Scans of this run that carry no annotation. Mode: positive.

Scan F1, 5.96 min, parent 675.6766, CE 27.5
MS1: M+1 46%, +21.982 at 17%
m/z	rel. int.
184.0744	999
91.9538	592
338.3431	548
397.7636	473
175.1079	407
527.6140	400
57.0699	339
88.0037	328

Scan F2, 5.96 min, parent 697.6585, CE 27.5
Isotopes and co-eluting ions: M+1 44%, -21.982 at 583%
m/z	rel. int.
360.3242	999
91.9498	843
89.0602	332
462.9940	260
517.0718	208
440.7146	208
181.8670	201
524.4788	192
481.4706	192
56.0105	175
52.9840	158
51.9096	139

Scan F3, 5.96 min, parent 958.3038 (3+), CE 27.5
m/z	rel. int.
309.2794	999
310.2839	155
307.2630	105
353.3052	65
1435.6245	60
537.8499	51
463.2551	49
283.1750	42

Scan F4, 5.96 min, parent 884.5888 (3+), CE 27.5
m/z	rel. int.
309.2794	999
310.2818	196
307.2646	153
1386.0393	124
1528.7920	123
312.8025	107
892.1299	104
507.7339	96
265.2203	92
248.6725	86

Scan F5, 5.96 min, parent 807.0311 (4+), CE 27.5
m/z	rel. int.
309.2793	999
310.2838	135
1013.4937	133
3094.6372	125
2900.3535	119
974.5519	108
415.2434	92
638.5107	91
613.7870	89
447.8360	85

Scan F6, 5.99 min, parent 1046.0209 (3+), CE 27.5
m/z	rel. int.
309.2798	999
310.2836	205
507.8820	78
1899.2399	68
2542.1995	66
1738.2871	65
937.8007	54
609.8262	47
563.6749	47
312.2094	40
225.3396	32

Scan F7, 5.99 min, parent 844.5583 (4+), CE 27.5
m/z	rel. int.
309.2796	999
310.2822	197
661.4836	133
785.4815	82
1077.6929	58
508.1632	48
408.1365	47
380.3633	47
474.0499	46
663.2023	46
269.4164	45
386.6362	41
480.6009	40
243.6402	33

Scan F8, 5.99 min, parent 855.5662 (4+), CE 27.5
m/z	rel. int.
309.2795	999
310.2828	245
327.2023	50
415.2553	46
765.6437	45
1272.1420	45
340.6791	43
283.1755	35
353.5057	33

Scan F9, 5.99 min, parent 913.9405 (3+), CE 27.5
m/z	rel. int.
309.2793	999
310.2839	132
307.2651	131
2727.3357	95
1493.6838	82
610.1480	81
1570.5701	74
361.4139	59
381.1921	58
234.1049	53
243.1195	53
192.2529	47
191.1762	43

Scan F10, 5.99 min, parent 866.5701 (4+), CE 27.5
m/z	rel. int.
309.2798	999
310.2825	223
3178.8152	74
1330.0012	68
814.1552	62
463.0113	55
611.5723	55
293.1729	48
266.0156	45

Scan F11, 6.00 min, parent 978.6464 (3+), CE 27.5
m/z	rel. int.
309.2800	999
283.2644	506
2315.6106	308
1595.8911	268
475.2375	204
1216.3228	197
568.7237	189
985.2873	188
490.3932	187
282.5708	146
219.3641	142

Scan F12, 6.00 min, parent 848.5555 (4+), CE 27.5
m/z	rel. int.
309.2797	999
283.2634	228
2003.3752	186
342.6269	146
519.0478	144
310.2842	138
381.0134	130
422.3096	129
404.3176	123
264.0757	111
256.1554	106

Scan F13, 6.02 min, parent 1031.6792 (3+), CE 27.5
m/z	rel. int.
309.2799	999
310.2831	148
1304.6448	67
1481.5332	64
1363.3115	60
815.5513	56
568.5303	53
458.9673	52
220.8983	32

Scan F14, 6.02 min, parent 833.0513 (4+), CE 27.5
m/z	rel. int.
309.2796	999
310.2838	230
1959.9297	60
755.8095	56
597.4754	53
545.8997	45
239.1502	39

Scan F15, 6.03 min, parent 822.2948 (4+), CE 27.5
m/z	rel. int.
309.2797	999
310.2828	141
804.5549	74
897.1330	41
639.5004	40
283.1770	40
283.2656	39
227.7184	33

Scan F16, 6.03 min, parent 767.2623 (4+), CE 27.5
m/z	rel. int.
309.2792	999
310.2838	118
1156.9377	99
1042.1505	86
472.3578	77
816.5644	73
239.7423	72
283.2639	69
332.7986	59
237.3535	58
257.6580	57
255.8279	54

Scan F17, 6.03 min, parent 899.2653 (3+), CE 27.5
m/z	rel. int.
309.2801	999
310.2830	105
307.2643	100
2345.4971	86
779.1365	85
1704.5760	83
1754.3027	78
1041.7946	74
651.2655	69
523.9791	67
407.5860	67
350.1395	61
338.5388	59
462.6290	59

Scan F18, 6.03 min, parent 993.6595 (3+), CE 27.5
m/z	rel. int.
309.2795	999
283.2654	582
310.2852	263
1571.0055	259
523.9976	237
796.9434	226
547.9677	200
311.0170	196
330.2747	181
246.0246	154

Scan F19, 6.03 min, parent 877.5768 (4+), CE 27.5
m/z	rel. int.
309.2791	999
310.2834	166
2027.7223	124
807.3770	112
954.2128	103
483.3673	101
418.7692	97
357.7117	94
461.1074	91
454.7393	87
246.9863	85
273.0380	76

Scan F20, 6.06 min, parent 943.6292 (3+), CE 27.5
m/z	rel. int.
309.2796	999
310.2820	196
2561.2488	57
2486.5935	55
914.4111	55
1469.4591	54
779.1422	53
1594.8918	53
310.2510	52
307.2651	52
338.7115	46
455.8003	44
582.7724	43
498.2416	40

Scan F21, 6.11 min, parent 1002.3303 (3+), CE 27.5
m/z	rel. int.
309.2794	999
310.2835	147
283.1757	43
2473.8884	37
371.2270	32
399.9841	31
1138.2537	31
1100.2212	30
536.1915	28
327.2036	27
471.4947	26
394.4092	26
287.5468	25
390.9991	24

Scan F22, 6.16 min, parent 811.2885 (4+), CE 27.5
m/z	rel. int.
309.2796	999
310.2828	178
3052.7866	76
2679.1753	68
2425.1851	67
3021.3804	62
265.2545	56
428.7082	50
268.9720	46

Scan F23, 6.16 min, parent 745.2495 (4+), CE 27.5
m/z	rel. int.
309.2791	999
310.2824	302
2398.2903	204
479.2542	149

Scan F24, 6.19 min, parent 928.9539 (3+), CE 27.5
m/z	rel. int.
309.2795	999
310.2835	167
327.2026	52
752.9533	50
535.0542	47
369.7271	42
195.1228	40
461.1812	39
244.7359	35
249.7849	35
229.2204	31
203.6560	31

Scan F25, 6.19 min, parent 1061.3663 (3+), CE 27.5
m/z	rel. int.
309.2796	999
310.2829	257
2962.7988	178
1810.4109	140
1018.1928	115
967.5013	114
480.8986	95
378.4123	92
477.3870	92
322.0449	84
240.0096	81

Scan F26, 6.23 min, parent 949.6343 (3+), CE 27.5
m/z	rel. int.
309.2791	999
283.2633	763
2726.9446	246
310.2835	201
1572.6340	192
1822.6652	184
1477.4005	181
244.3836	142

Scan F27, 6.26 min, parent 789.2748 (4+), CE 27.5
m/z	rel. int.
309.2792	999
310.2838	177
2918.9116	125
559.5144	92
849.9313	91
347.3035	72
218.0032	64
279.8561	60

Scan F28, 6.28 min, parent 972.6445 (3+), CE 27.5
m/z	rel. int.
309.2794	999
310.2818	143
846.3002	32
239.1496	25
710.4271	22
475.8177	22
353.3087	21

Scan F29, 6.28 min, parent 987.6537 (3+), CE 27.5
m/z	rel. int.
309.2797	999
310.2831	140
2808.2576	45
1963.5826	43
1888.7999	38
327.2037	35
676.8139	33
2139.8447	33
424.0246	30
1099.3519	30

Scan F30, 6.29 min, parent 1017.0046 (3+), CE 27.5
m/z	rel. int.
309.2797	999
310.2828	124
3009.0381	63
2212.7290	52
692.2675	49
641.8223	48
830.7420	46
1093.7046	43
362.3179	41
423.0276	40
333.1457	38
283.1735	38
230.5398	36
327.2043	33

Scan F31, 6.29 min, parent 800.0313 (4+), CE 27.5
m/z	rel. int.
309.2799	999
310.2844	209
617.4605	204
782.5744	111
2576.1597	108
2486.6970	107
2006.7894	98
1108.1191	88
459.2734	71
411.3705	71
336.3511	69
330.2683	62

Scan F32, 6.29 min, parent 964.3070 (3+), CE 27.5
m/z	rel. int.
309.2788	999
283.2630	770
310.2817	291
2002.9064	277
1069.4485	191
397.9367	175
394.9583	167
450.1479	158
306.7675	144
255.4141	135
199.5184	125

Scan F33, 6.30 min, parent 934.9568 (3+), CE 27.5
m/z	rel. int.
309.2791	999
283.2644	799
2766.4922	270
2390.0024	230
1107.4781	217
1099.4590	203
636.2383	196
626.2601	196
516.5838	178
518.6685	175
453.3004	172
469.3457	169
437.5196	167
290.7470	154

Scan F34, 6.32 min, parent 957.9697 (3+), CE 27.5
m/z	rel. int.
309.2795	999
310.2834	167
1235.8716	28
283.1755	26
642.9611	26
589.2999	26
1157.2446	25
312.0894	22
375.1973	21

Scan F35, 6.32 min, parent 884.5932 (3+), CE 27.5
m/z	rel. int.
309.2798	999
310.2844	185
1522.9034	89
1784.6074	70
1067.1665	69
1216.5343	67
309.3146	63
559.6996	53
265.9390	49
265.2566	40

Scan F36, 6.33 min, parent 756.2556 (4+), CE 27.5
m/z	rel. int.
309.2797	999
509.6065	154
935.5271	133
465.3947	133
307.2641	118
243.4855	84

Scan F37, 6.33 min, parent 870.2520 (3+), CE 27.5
m/z	rel. int.
309.2796	999
310.2835	197
1172.7902	115
283.8656	76
184.0726	72
194.6028	66

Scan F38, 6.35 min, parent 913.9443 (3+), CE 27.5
m/z	rel. int.
309.2796	999
310.2840	157
309.3154	61
375.2025	46
1325.6232	39
283.1734	34
287.1507	31
283.4558	28
283.2666	27
223.7413	26

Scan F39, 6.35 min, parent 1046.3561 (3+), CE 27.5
m/z	rel. int.
309.2796	999
1621.7020	177
2134.0195	166
3135.7449	163
3052.5103	161
1818.9709	154
1648.2616	145
347.7384	126
310.2820	123
471.8843	113
225.7318	110
427.4012	97
316.0437	94
222.3562	83

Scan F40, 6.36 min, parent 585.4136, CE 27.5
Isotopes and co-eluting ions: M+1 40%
m/z	rel. int.
585.4132	999
91.9500	328
306.8404	111
409.6661	108
386.1809	105
129.0091	97
142.1334	91
263.2450	90
66.0218	80

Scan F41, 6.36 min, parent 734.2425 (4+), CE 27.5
m/z	rel. int.
309.2797	999
310.2836	335
210.0233	287
218.5741	274

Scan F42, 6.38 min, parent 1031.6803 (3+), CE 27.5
m/z	rel. int.
309.2805	999
310.2851	131
770.9725	101
678.1149	101
585.0315	91
560.8757	89
294.7563	75

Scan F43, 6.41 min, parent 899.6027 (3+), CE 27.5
m/z	rel. int.
309.2797	999
310.2809	177
1616.7703	55
1290.4097	48
910.8981	48
1303.7390	46
645.6818	44
255.0810	35
417.2443	35
221.1370	35
275.5894	33
206.1958	32
219.4477	31

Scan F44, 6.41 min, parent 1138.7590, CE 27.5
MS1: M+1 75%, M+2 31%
m/z	rel. int.
563.2300	999
731.4154	969
619.2892	625
675.3566	584
219.1759	531
91.9544	331
843.5489	318
91.9483	272
89.0599	218
274.7847	201
918.2505	198

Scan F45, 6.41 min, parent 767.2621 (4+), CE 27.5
m/z	rel. int.
309.2797	999
310.2818	266
2429.9575	252
976.5866	227
898.2341	198
588.9127	171
226.1819	131

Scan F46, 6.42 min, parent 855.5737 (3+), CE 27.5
m/z	rel. int.
309.2798	999
184.0731	285
310.2842	178
283.2636	110
834.9108	99
359.5136	92
242.6918	82

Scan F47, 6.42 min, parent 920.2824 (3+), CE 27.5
m/z	rel. int.
309.2789	999
283.2642	741
677.8594	212
608.6981	190
846.1386	189
614.3237	186
801.6154	183
699.5441	182
493.5394	177
265.0274	163
306.4961	157

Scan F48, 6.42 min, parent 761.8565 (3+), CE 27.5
m/z	rel. int.
309.2794	999
184.0737	382
307.2643	209
1347.5114	197
310.2829	185
177.1121	172
534.7267	147
829.7860	145
418.1329	135
457.2336	126
378.9751	121
278.4014	107
229.3886	104
211.4690	99

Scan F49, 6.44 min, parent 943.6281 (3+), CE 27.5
m/z	rel. int.
309.2796	999
310.2826	157
2525.2727	42
779.4913	37
283.1785	36
375.2051	36
1514.5167	36
243.1223	31
1079.3662	29
221.1390	29
598.0662	28
305.6306	26
391.1088	26
645.3423	25

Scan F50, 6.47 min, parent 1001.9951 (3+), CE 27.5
m/z	rel. int.
309.2797	999
310.2823	157
353.3057	72
836.0189	64
797.7455	63
846.7231	61
804.9559	59
707.7701	57
789.1662	55
731.5765	50
440.2323	49
330.2741	48
261.7844	45

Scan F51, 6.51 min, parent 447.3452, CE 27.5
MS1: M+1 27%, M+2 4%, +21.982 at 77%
m/z	rel. int.
447.3455	999
91.9503	205
270.0076	81
391.1825	78
360.1090	76
354.7009	72

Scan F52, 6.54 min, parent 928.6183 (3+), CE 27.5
m/z	rel. int.
309.2795	999
310.2832	162
239.1486	40
1413.1649	40
650.5438	35
961.4400	34
650.0615	32
546.1387	32
283.1768	31
287.1496	30
193.6183	29
423.8035	27
294.3154	25
254.6371	25

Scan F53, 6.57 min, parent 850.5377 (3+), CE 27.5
m/z	rel. int.
667.4744	999
184.0745	437
309.2783	360
791.4655	280
1236.6715	87
850.5259	81
566.1477	76
310.2843	74
714.8972	74
302.7970	74
468.5002	65
256.0031	52
239.8502	51

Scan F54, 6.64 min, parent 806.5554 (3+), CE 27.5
m/z	rel. int.
184.0739	999
309.2804	147
661.4780	65
782.1182	57
2012.4095	53
377.0646	52
601.3537	42
351.7401	41
558.3604	41
505.1176	40
351.5848	38
304.9604	35
185.7515	28
166.5142	27

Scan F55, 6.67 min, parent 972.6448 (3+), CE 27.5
m/z	rel. int.
309.2799	999
2638.9929	107
521.0729	96
1008.4934	89
1054.8307	87
424.7598	79
232.6989	56

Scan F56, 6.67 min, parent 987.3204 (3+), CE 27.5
m/z	rel. int.
309.2784	999
1494.7374	184
2701.4041	173
1080.9497	151
600.6007	124
556.9742	122
411.1029	112

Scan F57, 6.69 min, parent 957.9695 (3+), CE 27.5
m/z	rel. int.
309.2800	999
310.2840	139
2667.1179	80
2512.7742	80
509.6844	74
989.2394	72
1039.0923	69
509.7596	64
256.1803	60
350.3541	59
219.5003	44
276.0493	43

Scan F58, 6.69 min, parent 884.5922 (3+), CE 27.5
m/z	rel. int.
309.2793	999
310.2827	201
936.8995	78
1128.4481	66
395.3172	62
239.1472	62
591.4512	54
368.6786	53
322.1003	52
283.1790	51
253.6842	43
268.7499	43
208.8625	41

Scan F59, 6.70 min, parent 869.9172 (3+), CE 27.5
m/z	rel. int.
309.2797	999
310.2847	181
2197.6001	105
413.4639	73
618.9208	72
495.2057	67
314.5718	63
239.5996	57

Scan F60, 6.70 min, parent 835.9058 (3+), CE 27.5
m/z	rel. int.
309.2794	999
310.2841	191
2389.3259	136
184.0742	119
1507.4731	111
191.9721	84
312.4780	84
283.1129	70
212.2328	62

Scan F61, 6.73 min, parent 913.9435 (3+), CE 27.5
m/z	rel. int.
309.2794	999
310.2845	155
1962.6686	63
1797.2570	62
1409.1921	59
592.9955	54
712.2990	47
431.4699	43
520.4460	42
295.4833	41
256.7895	38
232.9287	37
216.6203	33
190.8833	30

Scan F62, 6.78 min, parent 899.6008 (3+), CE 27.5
m/z	rel. int.
309.2796	999
310.2849	152
1628.3151	72
1238.5428	71
939.6614	67
1058.7396	65
2565.3496	63
781.7167	61
824.2316	55
563.5765	55
932.8599	52
464.0107	51
214.5574	38

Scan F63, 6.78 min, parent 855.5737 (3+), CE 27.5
m/z	rel. int.
309.2789	999
184.0742	691
283.0209	293
2394.4453	180
310.2830	145
1817.7294	127
207.9986	125
1490.2375	125
507.3258	111
297.2945	107
518.7139	103
231.1590	85
234.2961	83
200.5062	78

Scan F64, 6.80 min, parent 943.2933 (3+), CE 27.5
m/z	rel. int.
309.2801	999
310.2855	239
1940.6830	155
1534.7712	152
407.6133	145
1500.9336	139
657.1475	130
558.3865	118
523.8154	116
409.4146	116
379.7241	111
355.6729	107
375.8484	107
295.9043	105

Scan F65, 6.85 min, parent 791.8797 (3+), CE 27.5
m/z	rel. int.
309.2795	999
310.2825	189
184.0736	96
1809.8024	77
743.6990	71
1640.8613	69
815.6538	66
765.0121	59
346.5107	56
431.1297	54
717.9238	54
177.1124	44
196.8154	40

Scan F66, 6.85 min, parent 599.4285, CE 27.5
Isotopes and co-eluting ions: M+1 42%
m/z	rel. int.
599.4290	999
91.9488	245
91.9550	136
316.1691	93
409.0551	81
272.9071	80
389.9374	79
458.4113	75
324.7969	73
57.9645	71
164.0651	71
189.9714	70
81.8700	63
80.0391	57

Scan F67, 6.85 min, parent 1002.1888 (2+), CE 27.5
m/z	rel. int.
309.2798	999
307.2638	306
1237.5354	181
622.6179	160
488.0333	142
448.3330	130
556.8734	125
283.0837	122
171.6577	102
249.2477	97
171.3798	96
200.4234	94

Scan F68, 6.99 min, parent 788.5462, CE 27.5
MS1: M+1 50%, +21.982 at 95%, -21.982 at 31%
m/z	rel. int.
148.0044	999
502.2621	208
184.0742	172
91.9534	111
91.9480	79
321.9570	59
517.6721	54
637.9900	53
611.9263	47
345.0556	47
356.9968	46
544.2048	46

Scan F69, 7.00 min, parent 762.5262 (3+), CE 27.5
m/z	rel. int.
309.2796	999
310.2834	159
184.0733	99
481.2356	87
1713.3070	59
1511.1127	57
177.1115	50
352.5948	39
276.7528	37
185.7206	36
313.2213	34
171.8977	33

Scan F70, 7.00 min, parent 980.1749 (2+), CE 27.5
m/z	rel. int.
309.2796	999
307.2630	189
779.6510	162
1340.5393	153
1473.2592	139
524.3286	121
624.4338	119
598.6512	111
299.1291	105
188.1530	103
196.1534	87
144.5002	62

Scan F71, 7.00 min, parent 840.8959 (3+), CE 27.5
m/z	rel. int.
309.2801	999
184.0736	395
1091.5995	265
1283.1937	237
2199.4839	218
177.1120	185
310.2830	184
588.4714	178

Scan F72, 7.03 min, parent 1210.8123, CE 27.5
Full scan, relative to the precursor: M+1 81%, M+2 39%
m/z	rel. int.
259.1699	999
91.9515	107
203.1068	51
415.1754	38
219.1748	33
259.1979	28
617.2742	24
527.3040	24
259.1413	23

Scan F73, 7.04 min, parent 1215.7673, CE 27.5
m/z	rel. int.
1215.7743	999
91.9545	113
91.9480	102
135.0859	62
937.5850	52
138.8721	30

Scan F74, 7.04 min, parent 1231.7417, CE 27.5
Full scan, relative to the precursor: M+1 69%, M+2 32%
m/z	rel. int.
1231.7469	999
91.9525	488
352.9728	117
123.8312	112
136.9427	110
88.9415	108

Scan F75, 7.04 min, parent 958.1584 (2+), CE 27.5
m/z	rel. int.
309.2794	999
133.0861	272
307.2682	225
310.2850	184
434.7809	174
345.7437	171
286.4673	165
184.5397	130
157.6717	115

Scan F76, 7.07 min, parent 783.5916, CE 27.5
m/z	rel. int.
184.0740	999
185.0774	363
186.0785	229
91.9542	72
86.0965	50
91.9478	44
187.0812	42
540.4736	34

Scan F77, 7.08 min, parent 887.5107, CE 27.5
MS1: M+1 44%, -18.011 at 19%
m/z	rel. int.
91.9507	999
619.4709	576
146.9823	554
89.0597	462
309.2792	450
708.6478	388
618.1838	329
711.1158	319
859.3265	318
553.3964	300
143.8364	278
153.8094	263
68.0354	245
61.9777	226

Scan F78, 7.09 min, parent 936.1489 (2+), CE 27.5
m/z	rel. int.
309.2780	999
133.0861	411
307.2637	298
310.2812	250
655.9569	220
318.5339	176
365.9405	166
173.8746	159
386.1877	153
195.5787	133
179.8189	118
181.0609	115

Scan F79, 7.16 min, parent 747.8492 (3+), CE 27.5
m/z	rel. int.
309.2794	999
184.0741	224
310.2820	147
177.1123	52
792.2716	39
1954.9310	39
659.7039	36
318.9012	35
804.4178	32
173.3414	21

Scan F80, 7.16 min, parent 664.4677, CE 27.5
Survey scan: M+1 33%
m/z	rel. int.
540.4761	999
91.9495	430
146.9819	325
91.9548	184
442.1551	155
105.9299	146

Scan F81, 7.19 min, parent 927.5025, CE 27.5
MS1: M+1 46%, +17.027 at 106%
m/z	rel. int.
540.4776	999
664.4709	988
723.5407	520
91.9536	286
286.9914	267
146.9823	216
664.2512	194
401.2385	192
218.8631	177
348.9102	161

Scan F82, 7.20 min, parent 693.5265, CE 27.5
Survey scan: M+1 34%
m/z	rel. int.
693.5313	999
91.9534	170
409.2575	75
77.0583	67
630.2643	53
215.8400	53
136.8827	51
191.0196	50
504.9639	49
102.0654	45
123.9427	42

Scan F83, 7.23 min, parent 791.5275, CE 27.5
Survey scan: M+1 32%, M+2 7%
m/z	rel. int.
540.4763	999
664.4693	542
86.0967	270
146.9823	207
91.9504	138
723.5374	110
184.0741	69
540.3989	63
91.9555	53
60.0524	51
682.2149	39
89.0600	37

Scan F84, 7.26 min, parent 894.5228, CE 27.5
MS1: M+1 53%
m/z	rel. int.
643.4716	999
146.9822	372
767.4671	279
91.9512	245
86.0969	180
826.5356	158
621.4902	100
827.1781	74
118.9258	69
355.2971	58
69.8782	51

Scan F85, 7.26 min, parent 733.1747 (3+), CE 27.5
m/z	rel. int.
309.2794	999
184.0736	308
310.2835	93
813.5433	47
942.4509	46
177.1120	42
389.8778	38
592.4053	37
412.9033	37
329.0931	36
185.0761	34
236.8296	33
264.5451	31
170.0553	28

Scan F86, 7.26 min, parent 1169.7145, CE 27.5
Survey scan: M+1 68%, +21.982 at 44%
m/z	rel. int.
264.2688	999
91.9536	331
520.5102	151
282.2784	97
661.9101	94
242.1930	90
206.9971	86

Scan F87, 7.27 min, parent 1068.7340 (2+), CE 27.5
m/z	rel. int.
309.2794	999
1854.8905	136
933.5466	134
679.6910	121
891.4803	114
602.7868	100
310.2840	100
215.0891	70
184.9486	69
150.8580	66

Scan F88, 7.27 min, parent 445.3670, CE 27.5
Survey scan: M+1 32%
m/z	rel. int.
91.9532	999
91.9482	513
138.1736	442
94.0918	388
86.8890	370

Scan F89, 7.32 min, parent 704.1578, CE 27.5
m/z	rel. int.
184.0740	999
185.0775	151
309.2804	86
186.0786	66
89.0601	42
91.9501	40
86.0967	30
133.0865	25

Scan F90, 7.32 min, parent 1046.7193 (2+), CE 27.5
m/z	rel. int.
309.2796	999
310.2834	207
1892.7271	124
1112.9034	112
1055.1531	107
1228.1508	103
1524.2715	101
793.4761	98
406.3170	88
169.8185	57

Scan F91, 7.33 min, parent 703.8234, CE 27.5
m/z	rel. int.
184.0740	999
185.0776	281
186.0786	118
309.2788	72
91.9499	52
86.0968	51
89.0602	34

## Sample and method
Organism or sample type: Mus musculus
MS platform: Thermo Q Exactive Orbitrap
Medium: control diet
Material: blood plasma
Treatment: dimethyl fumarate
Sample: diet: ctrl; chromatography: Reversed phase; Thermo Acclaim C30 (150 x 2.1mm,3um); sample source: Plasma
Dataset: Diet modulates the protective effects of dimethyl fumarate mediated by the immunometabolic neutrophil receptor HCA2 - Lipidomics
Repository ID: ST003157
